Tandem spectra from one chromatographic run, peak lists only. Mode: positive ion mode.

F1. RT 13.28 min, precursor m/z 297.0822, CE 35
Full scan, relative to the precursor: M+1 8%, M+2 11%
281.1888 100
279.2287 10

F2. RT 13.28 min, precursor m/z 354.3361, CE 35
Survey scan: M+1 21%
313.1536 100
331.1116 39
336.6870 9
309.1027 6
101.8654 4

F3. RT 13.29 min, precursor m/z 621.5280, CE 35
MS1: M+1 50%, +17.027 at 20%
313.3828 100
561.4108 87
612.9540 74
338.7712 69
593.6588 63
588.9898 42
504.9216 38

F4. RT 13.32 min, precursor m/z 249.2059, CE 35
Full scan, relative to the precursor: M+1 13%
172.9940 100
115.0195 37
231.1658 24
116.9484 10
175.1061 8
203.0256 8
221.1258 8
204.9602 7
101.0573 6
193.2053 4

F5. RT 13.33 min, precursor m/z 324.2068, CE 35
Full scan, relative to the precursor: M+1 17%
268.1514 100
269.2564 43
212.0916 5

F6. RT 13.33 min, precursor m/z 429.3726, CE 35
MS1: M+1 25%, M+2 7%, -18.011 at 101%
410.9016 100
174.9909 61
271.2188 58
235.0788 47
147.1250 46
275.0551 37
315.3799 33
161.2088 32
229.2200 29
387.8467 23
231.1084 23
185.2394 21
309.3673 19
220.9136 19
236.1227 17
217.1894 17
201.2510 17
245.1263 17
299.2875 16
312.3171 16
261.2399 15
219.2518 14

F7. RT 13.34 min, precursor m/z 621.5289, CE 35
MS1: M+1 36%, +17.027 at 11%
575.5140 100
313.1013 98
611.8546 90
576.7381 86
506.4013 51
371.0627 49

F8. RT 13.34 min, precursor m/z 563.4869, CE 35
313.2683 100
255.1223 46
535.6296 44
370.0453 26
545.4339 20
175.0301 12
487.4081 11
254.0986 11
250.2955 11
528.2410 11
525.1516 10
371.0595 10
323.1217 10
503.8290 10
212.9942 9
429.2375 7

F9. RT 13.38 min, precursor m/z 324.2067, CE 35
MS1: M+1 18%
268.2234 100

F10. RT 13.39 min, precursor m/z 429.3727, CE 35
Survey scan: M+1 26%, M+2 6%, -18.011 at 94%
411.4239 100
393.4521 20
289.3394 20
383.4366 16
235.2163 12
401.3671 10
410.4985 9
299.2751 8
184.9638 7
201.1014 6
295.3312 6
257.1514 6
334.3284 6
221.0742 5
240.9275 4

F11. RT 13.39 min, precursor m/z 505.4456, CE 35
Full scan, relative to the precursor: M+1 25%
313.1160 100
255.1492 69
309.3263 31
482.1072 28
463.9632 27
373.3051 16
477.7451 16
487.3010 12
427.5211 12
407.1786 9

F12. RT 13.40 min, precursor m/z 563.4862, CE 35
255.1993 100
519.8903 63
313.2640 45
371.0104 42
545.5218 34
516.9972 33
323.3081 28
281.1407 21
196.8416 19
175.0423 17
464.4349 16
521.7852 14
433.5327 12

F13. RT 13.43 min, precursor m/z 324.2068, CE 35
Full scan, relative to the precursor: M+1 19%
268.1371 100

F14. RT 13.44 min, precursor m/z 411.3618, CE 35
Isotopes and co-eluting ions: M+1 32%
395.4838 100
255.2819 13
355.3235 8
311.3044 8
297.3465 6
200.9452 6
219.1012 5
377.6720 5
217.1078 4

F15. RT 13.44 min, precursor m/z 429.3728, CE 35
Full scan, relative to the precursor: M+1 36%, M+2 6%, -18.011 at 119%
289.3331 100
409.4067 88
371.3463 71
235.2351 52
383.3882 52
261.3194 48
271.2346 44
315.2992 44
196.9893 38
295.2428 38
157.0323 38
146.9413 35
233.8962 32
273.2351 32
365.2638 26
172.9270 26
323.3764 26
177.0936 24
179.0234 24
145.0304 24
155.1079 24
287.1225 22

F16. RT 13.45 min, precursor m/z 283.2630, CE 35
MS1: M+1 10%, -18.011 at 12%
265.2645 100
267.1309 68
177.1192 48
247.1696 34
133.0192 20
89.0110 15
241.8724 11
267.9680 10
123.0974 10
194.9652 10
94.8615 9
241.1874 9
149.0706 9
239.2294 8
109.0788 7
171.0131 6
251.0344 6
121.0333 4
151.0776 4
221.0967 4

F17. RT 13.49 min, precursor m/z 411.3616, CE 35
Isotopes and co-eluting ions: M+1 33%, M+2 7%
395.4311 100
371.7002 10
213.1719 6
255.1989 6
239.0782 5

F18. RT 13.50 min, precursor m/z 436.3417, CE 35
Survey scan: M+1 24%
391.9810 100
390.8178 12
419.4865 9
396.1306 5

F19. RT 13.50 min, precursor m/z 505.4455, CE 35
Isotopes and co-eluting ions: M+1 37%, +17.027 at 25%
313.3017 100
426.0514 43
254.7842 40
487.4811 32
461.8414 31
469.3221 27
464.2247 27
311.0237 26
488.3023 25
447.1867 25
462.8870 22
482.8540 19
486.8396 17
495.9564 16
478.6686 15
327.3705 12
477.1916 11

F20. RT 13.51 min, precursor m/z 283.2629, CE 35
265.2946 100
267.0281 79
177.0398 54
247.2992 41
132.9960 37
88.8982 19
241.2400 15
120.9874 14
94.9410 13
135.1063 13
111.0435 11
255.0999 8
149.0829 8
96.9809 8
163.0536 7
242.0066 6
223.0574 6
109.0084 5
213.2071 5
107.0287 5
200.9863 5
155.1937 4

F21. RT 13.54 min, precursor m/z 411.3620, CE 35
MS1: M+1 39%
393.3926 100
189.1100 18
285.3311 16
243.2146 15
203.2101 15
128.8277 15
323.2321 13
271.0802 12
327.3356 11
159.1301 10
299.2209 10
394.0227 8
239.2142 8
313.2921 7
201.1881 6
255.3093 6
396.1148 6
349.9527 6
177.1749 5
154.8228 5
137.1680 5
213.1705 5

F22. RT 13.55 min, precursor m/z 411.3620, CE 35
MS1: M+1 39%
395.4210 100
315.3712 8
385.3127 7
401.4744 7
297.2155 6
340.1145 5
278.9987 5
145.0871 4

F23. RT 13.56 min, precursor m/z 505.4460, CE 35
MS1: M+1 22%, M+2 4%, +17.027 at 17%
489.2731 100
467.0353 77
407.3776 55
254.2377 49
416.4802 46
313.2551 42
478.3135 39
254.9222 35
488.1144 29
174.8666 29
177.2094 29

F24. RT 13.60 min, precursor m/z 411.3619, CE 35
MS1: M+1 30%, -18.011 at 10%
393.4769 100
157.1429 25
369.8058 21
233.2828 14
183.0522 11
197.0483 11
215.1909 10
345.2797 10
295.2260 10
147.0905 10
271.0375 9
270.1215 9
245.1377 8
213.1903 8
396.0047 7
275.3277 6
394.6542 6
128.0749 5
193.1603 5
387.8066 5
396.9235 5
239.1412 5

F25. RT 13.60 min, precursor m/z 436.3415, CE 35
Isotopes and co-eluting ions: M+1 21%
392.1479 100
391.3273 36
419.4828 17
401.1389 11
396.0299 11
369.0913 8
275.0970 8
159.0489 6
301.3690 5
390.4537 4
219.1139 4
376.3385 4

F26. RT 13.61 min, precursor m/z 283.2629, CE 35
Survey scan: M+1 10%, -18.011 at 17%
265.1646 100
267.0830 53
132.9815 49
247.2188 34
177.0961 28
135.0742 15
88.9446 14
95.0292 12
267.9857 11
239.2404 10
149.0565 9
128.9028 7
151.0962 7
255.0241 6
109.1166 6
191.1657 5
163.0953 5
195.1769 4

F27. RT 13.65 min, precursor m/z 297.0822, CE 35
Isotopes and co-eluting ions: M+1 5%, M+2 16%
281.1092 100
279.2701 8

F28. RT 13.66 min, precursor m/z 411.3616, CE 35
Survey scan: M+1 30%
393.4749 100
370.1490 45
395.7184 34
157.0200 29
183.1378 22
149.1177 19
387.7178 19
271.3072 18
309.7404 17
369.4155 16
319.2623 14
233.0532 13
253.1399 13
388.9504 12
329.3570 11
119.1406 11
254.9816 10
257.3086 10
285.3311 9
217.0967 9
339.3945 9
281.2717 9

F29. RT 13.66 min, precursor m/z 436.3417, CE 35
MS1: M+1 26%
392.0732 100
391.2965 92
383.3857 16
227.2181 15
263.0306 12
267.3363 10
233.1162 8
410.0470 8
401.1083 7
419.1994 7
154.0327 7
409.2888 7
231.1830 6
275.0612 6
321.0802 6
382.3555 6
422.0959 6
396.2653 5

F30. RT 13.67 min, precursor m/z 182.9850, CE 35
141.8278 100

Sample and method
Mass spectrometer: LTQ-FT (Thermo Fisher Scientific)
This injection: blank or medium control
Project: LC-MS analysis of parsley
